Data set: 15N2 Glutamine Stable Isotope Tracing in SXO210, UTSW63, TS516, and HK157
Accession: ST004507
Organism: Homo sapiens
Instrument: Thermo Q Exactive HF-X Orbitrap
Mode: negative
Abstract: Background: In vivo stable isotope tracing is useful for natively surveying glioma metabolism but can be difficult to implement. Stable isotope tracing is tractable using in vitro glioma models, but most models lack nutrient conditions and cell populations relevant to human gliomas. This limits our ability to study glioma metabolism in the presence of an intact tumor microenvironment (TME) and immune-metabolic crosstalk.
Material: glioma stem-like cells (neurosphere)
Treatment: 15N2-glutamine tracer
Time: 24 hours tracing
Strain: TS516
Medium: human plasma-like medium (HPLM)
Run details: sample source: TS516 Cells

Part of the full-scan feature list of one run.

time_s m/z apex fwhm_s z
387 115.053 5.1e5 4 -
387 282.084 3.6e5 10 -
387 74.025 1.5e5 8 -
387 156.955 4.6e4 43 -
388 114.033 1.3e5 5 -
388 253.080 5.8e4 5 -
388 362.930 3.8e4 58 -
388 482.003 3.6e4 6 -
390 197.056 1.7e5 8 -
390 198.074 1.3e5 8 -
390 172.014 1.2e5 8 -
390 278.062 8.8e4 7 -
390 364.087 7.8e4 9 -
390 236.051 6.3e4 7 -
390 215.007 6.0e4 9 -
390 199.071 5.2e4 7 -
390 338.070 4.8e4 9 -
390 333.971 4.8e4 6 -
390 384.026 4.7e4 8 -
390 354.047 4.3e4 5 -
390 213.030 4.3e4 5 -
391 151.061 5.3e5 8 -
391 199.033 3.5e5 9 -
391 251.101 2.7e5 7 1
391 212.033 2.5e5 8 -
391 256.067 1.8e5 8 -
391 272.045 1.1e5 7 -
391 155.009 8.6e4 12 -
391 197.062 8.5e4 7 -
391 252.098 8.4e4 6 -
391 154.048 7.9e4 9 -
391 317.997 7.4e4 8 -
391 182.043 7.1e4 9 -
391 416.031 5.3e4 5 -
391 253.117 5.1e4 8 -
391 267.075 4.8e4 7 -
391 302.023 4.6e4 8 -
391 283.087 4.4e4 14 -
391 214.048 3.6e4 8 -
392 112.017 1.3e5 7 -
392 156.007 1.3e5 7 -
392 157.003 8.2e4 6 -
392 400.000 6.2e4 9 -
392 113.014 6.2e4 5 -
392 200.030 5.7e4 9 -
392 196.072 5.1e4 8 -
393 219.077 7.5e4 7 -
395 151.014 8.5e4 6 -
395 172.994 3.7e4 6 -
396 142.975 5.3e5 12 -
396 112.985 4.3e5 8 -
396 105.019 2.5e5 9 -
396 140.986 2.3e5 9 -
396 187.009 2.0e5 10 1
396 91.004 1.8e5 7 -
396 211.035 1.3e5 7 -
396 210.038 1.1e5 8 -
396 214.010 9.8e4 7 -
396 213.013 9.6e4 7 -
396 256.086 6.2e4 9 -
396 150.017 6.1e4 8 -
396 84.991 5.1e4 7 -
396 330.942 5.0e4 10 -
398 202.987 1.9e5 10 -
398 248.939 5.7e4 14 -
398 166.993 4.6e4 85 -
398 232.965 4.3e4 5 -
398 188.971 4.3e4 6 -
398 144.973 3.9e4 22 -
398 259.010 3.8e4 14 -
398 79.957 3.7e4 8 -
399 305.078 7.8e4 8 -
399 169.031 3.9e4 34 -
400 275.047 2.2e5 9 -
400 341.076 1.1e5 9 -
400 423.079 6.3e4 11 -
400 209.004 5.6e4 16 -
400 297.047 4.5e4 6 -
401 259.073 7.1e5 9 1
401 322.069 3.2e5 8 1
401 335.068 2.6e5 8 -
401 295.050 1.4e5 9 -
401 497.172 1.1e5 7 -
401 401.097 8.5e4 8 -
401 257.057 8.1e4 7 -
401 521.056 7.0e4 6 -
401 439.053 7.0e4 9 -
401 357.050 6.9e4 9 -
401 417.071 5.2e4 9 -
401 505.082 5.1e4 5 -
401 523.035 4.4e4 6 -
401 238.088 3.6e4 7 -
402 319.094 7.6e5 9 1
402 105.019 1.4e5 12 -
402 338.043 1.3e5 8 -
402 397.043 4.7e4 7 -
402 269.013 3.8e4 16 -
403 237.023 8.7e4 9 -
403 396.983 5.0e4 17 -
403 458.909 4.8e4 64 -
403 79.957 3.9e4 8 -
405 141.006 3.8e4 20 -
406 263.012 1.2e5 56 -
406 276.943 3.9e4 27 -
407 174.992 2.0e5 51 -
407 299.006 1.2e5 14 -
407 447.034 4.2e4 23 -
407 564.930 4.2e4 10 -
408 223.020 2.4e5 32 -
408 220.119 1.4e5 8 -
408 305.023 1.2e5 27 -
408 365.031 8.5e4 19 -
408 119.059 6.0e4 25 -
408 132.982 5.2e4 30 -
408 157.027 4.7e4 20 -
408 185.118 4.6e4 85 -
408 416.972 3.6e4 21 -
409 215.032 7.4e5 9 -
409 128.010 4.9e5 22 -
409 238.994 1.0e5 23 -
409 228.049 5.8e4 6 -
409 183.027 5.7e4 7 -
409 387.026 5.3e4 14 -
409 463.009 5.0e4 12 -
409 144.030 3.8e4 19 -
409 204.005 3.8e4 81 -
410 72.993 6.6e5 43 -
410 141.013 9.7e4 25 -
410 381.010 5.8e4 20 -
410 231.023 5.8e4 7 -
410 147.043 4.0e4 5 -
410 124.991 3.9e4 8 -
412 109.004 6.7e5 6 -
412 141.048 1.7e5 5 -
412 156.993 7.2e4 10 -
412 141.007 3.7e4 26 -
413 300.025 1.5e5 9 -
413 360.046 5.6e4 8 -
414 146.966 7.2e5 5 -
414 262.069 3.6e5 8 1
414 202.048 2.7e5 8 1
414 278.043 1.4e5 9 -
414 218.022 1.4e5 9 -
414 284.051 1.4e5 9 -
414 382.028 1.1e5 8 -
414 265.044 7.5e4 9 -
414 137.035 6.8e4 7 -
414 176.056 5.7e4 11 -
414 464.031 5.0e4 9 -
414 157.036 4.8e4 12 -
414 480.005 4.6e4 6 -
414 352.938 3.7e4 21 -
415 102.019 3.1e5 9 -
415 344.073 7.0e4 7 -
415 360.130 5.9e4 8 -
415 238.025 5.7e4 11 -
415 366.054 5.3e4 8 -
417 186.997 5.7e4 62 -
420 75.009 5.3e5 9 -
420 345.015 1.1e5 23 -
420 141.020 7.9e4 29 -
421 168.948 4.6e4 67 -
422 94.980 4.2e5 22 -
422 102.056 4.1e5 4 -
422 100.985 4.1e4 34 -
423 349.022 4.1e4 40 -
423 155.037 3.6e4 19 -
425 184.059 5.7e4 7 -
425 157.027 3.7e4 15 -
426 116.972 4.6e5 23 -
426 145.061 5.3e4 13 -
426 228.018 5.0e4 13 -
426 336.887 4.6e4 27 -
427 234.999 1.7e5 6 -
427 174.977 1.2e5 6 -
427 210.954 7.0e4 6 -
427 237.973 5.4e4 5 -
427 320.913 4.7e4 32 -
427 158.970 4.5e4 27 -
427 317.002 4.4e4 5 -
428 164.010 7.4e5 97 -
428 72.993 5.6e5 8 -
428 242.051 4.0e5 43 -
428 78.959 1.5e5 4 -
428 224.854 5.7e4 7 -
428 250.972 4.9e4 5 -
429 230.032 5.5e4 42 -
429 235.953 5.0e4 38 -
430 185.082 3.6e4 88 -
432 278.077 6.0e5 8 -
432 294.051 1.9e5 8 -
432 360.080 1.4e5 8 -
432 398.036 1.3e5 8 -
432 382.062 1.3e5 8 -
432 358.018 7.0e4 8 -
432 376.054 7.0e4 8 -
432 300.059 6.8e4 9 -
432 316.033 5.2e4 7 -
432 455.995 4.9e4 8 -
432 297.025 4.0e4 6 -
